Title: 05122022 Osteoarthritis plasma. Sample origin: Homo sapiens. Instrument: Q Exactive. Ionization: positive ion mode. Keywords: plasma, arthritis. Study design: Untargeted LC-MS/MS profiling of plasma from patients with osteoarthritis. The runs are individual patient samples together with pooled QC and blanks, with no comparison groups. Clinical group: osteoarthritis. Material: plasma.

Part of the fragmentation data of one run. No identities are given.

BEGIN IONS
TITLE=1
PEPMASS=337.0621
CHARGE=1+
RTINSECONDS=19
337.062 100
204.025 26
132.003 17
279.057 16
203.077 14
175.046 8
138.053 7
247.067 7
217.056 7
233.051 7
146.019 6
221.088 6
178.009 5
261.046 3
160.035 3
62.982 3
164.030 2
221.053 2
182.043 2
235.067 2
72.081 1
134.019 1
189.061 1
293.072 1
265.065 1
103.984 1
END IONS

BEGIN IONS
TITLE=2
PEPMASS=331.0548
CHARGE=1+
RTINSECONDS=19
331.054 100
287.055 28
225.055 23
243.066 13
269.045 11
56.965 9
199.076 7
305.066 5
181.065 5
251.034 4
125.107 3
164.024 3
261.077 2
201.056 2
142.018 2
207.044 2
213.055 2
109.991 2
146.013 2
172.028 2
144.033 2
183.044 1
126.023 1
128.038 1
128.002 1
156.033 1
END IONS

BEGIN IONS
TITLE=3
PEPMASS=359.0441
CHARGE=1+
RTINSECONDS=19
359.044 100
269.049 55
199.991 16
287.060 14
204.024 11
301.038 10
257.049 8
62.982 8
255.033 8
132.003 7
315.054 6
146.019 5
134.019 4
138.053 3
271.064 3
160.034 3
283.027 3
341.033 2
END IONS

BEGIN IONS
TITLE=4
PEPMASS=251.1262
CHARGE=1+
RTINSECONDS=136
251.126 100
193.085 10
61.952 6
END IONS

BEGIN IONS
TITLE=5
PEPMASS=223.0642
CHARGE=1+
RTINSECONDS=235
223.063 100
209.012 23
165.128 19
205.160 11
176.981 11
149.133 11
64.987 10
END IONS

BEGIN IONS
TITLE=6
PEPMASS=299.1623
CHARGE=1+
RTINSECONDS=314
299.163 100
291.188 7
END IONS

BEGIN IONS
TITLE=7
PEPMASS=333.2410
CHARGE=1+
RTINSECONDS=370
333.240 100
314.167 16
314.136 8
56.961 5
END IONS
